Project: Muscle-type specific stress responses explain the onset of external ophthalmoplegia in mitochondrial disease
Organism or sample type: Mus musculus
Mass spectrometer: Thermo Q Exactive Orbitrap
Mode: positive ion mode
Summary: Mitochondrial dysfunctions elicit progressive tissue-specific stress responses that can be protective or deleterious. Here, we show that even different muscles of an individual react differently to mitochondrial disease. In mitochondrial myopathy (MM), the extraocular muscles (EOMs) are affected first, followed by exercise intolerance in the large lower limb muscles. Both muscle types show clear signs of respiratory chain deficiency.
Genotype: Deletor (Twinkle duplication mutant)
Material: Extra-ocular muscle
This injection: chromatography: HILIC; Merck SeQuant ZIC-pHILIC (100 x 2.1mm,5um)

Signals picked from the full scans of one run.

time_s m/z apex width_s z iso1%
608 168.113 5.2e5 11 - -
608 224.103 5.0e5 12 - -
608 189.087 3.5e5 11 - -
608 121.570 3.4e5 11 - -
608 60.281 2.2e5 13 - -
608 301.068 2.0e5 11 - -
608 206.102 1.8e5 13 - -
608 180.113 1.8e5 14 - -
608 194.092 1.7e5 11 - -
608 180.044 1.4e5 26 - -
608 203.223 1.1e5 15 - -
608 179.129 1.1e5 12 - -
608 157.170 1.1e5 27 - -
608 241.527 1.0e5 11 - -
608 150.103 9.6e4 9 - -
608 152.071 9.3e4 23 - -
608 235.154 8.2e4 23 - -
609 204.123 5.3e5 5 - -
609 228.196 2.1e5 41 - -
609 231.097 1.4e5 16 - -
609 189.076 1.2e5 9 - -
609 198.097 1.2e5 14 - -
609 126.103 1.0e5 11 - -
609 125.060 8.1e4 9 - -
610 112.087 4.7e5 44 - -
610 366.144 3.2e5 15 - -
610 171.065 1.8e5 13 - -
610 241.032 1.4e5 8 - -
610 120.059 1.2e5 7 - -
610 163.071 1.1e5 8 - -
610 166.046 9.0e4 32 - -
610 223.118 7.7e4 18 - -
611 188.103 4.2e5 12 - -
611 491.158 1.6e5 9 - -
611 256.176 9.3e4 28 - -
611 188.128 8.8e4 30 - -
611 153.055 8.4e4 6 - -
611 124.059 8.0e4 5 - -
612 56.050 4.1e5 27 - -
612 187.108 1.8e5 15 - -
612 433.604 1.3e5 9 - -
612 371.098 1.3e5 4 - -
612 388.230 1.2e5 6 - -
614 122.070 2.1e5 12 - -
614 496.112 1.9e5 5 - -
614 84.044 1.7e5 19 - -
614 487.279 1.5e5 8 - -
614 168.069 1.4e5 33 - -
614 182.024 9.1e4 28 - -
615 143.049 1.7e6 4 - -
615 191.103 1.5e6 11 1 7
615 138.600 8.2e5 5 - -
615 205.118 3.9e5 11 - -
615 159.076 3.1e5 11 - -
615 212.085 2.8e5 36 - -
615 120.070 2.3e5 15 - -
615 174.076 1.7e5 9 - -
615 219.109 1.7e5 8 - -
615 299.258 1.2e5 19 - -
615 288.192 1.2e5 6 - -
615 121.063 1.1e5 13 - -
615 173.092 1.1e5 9 - -
615 120.072 1.0e5 6 - -
615 216.123 9.0e4 27 - -
615 158.165 8.4e4 18 - -
615 230.079 8.2e4 7 - -
616 245.080 1.5e6 12 - -
616 331.153 1.9e5 15 - -
616 75.063 1.7e5 12 - -
616 161.092 1.4e5 12 - -
616 247.076 9.1e4 8 - -
617 246.022 3.1e5 22 - -
617 213.094 2.3e5 42 - -
617 120.061 1.8e5 7 - -
617 260.172 1.5e5 7 - -
617 142.086 9.1e4 25 - -
617 210.196 7.9e4 26 - -
618 401.215 3.7e5 8 - -
618 114.091 2.2e5 40 - -
618 332.147 1.5e5 7 - -
618 338.254 1.4e5 15 - -
618 196.080 1.4e5 34 - -
618 337.080 1.2e5 7 - -
618 204.995 1.1e5 7 - -
618 309.129 9.8e4 8 - -
619 495.109 5.9e5 8 - -
619 230.044 3.0e5 12 - -
619 233.113 2.4e5 8 - -
619 620.124 2.4e5 12 - -
619 198.185 2.1e5 39 - -
619 314.032 1.8e5 9 - -
619 246.084 1.3e5 9 - -
619 148.060 9.6e4 32 - -
619 107.070 8.1e4 20 - -
621 144.982 1.2e6 29 - -
621 126.015 7.0e5 6 - -
621 170.058 5.2e5 9 - -
621 111.092 1.6e5 12 - -
621 118.122 1.0e5 5 - -
622 206.048 1.3e6 8 - -
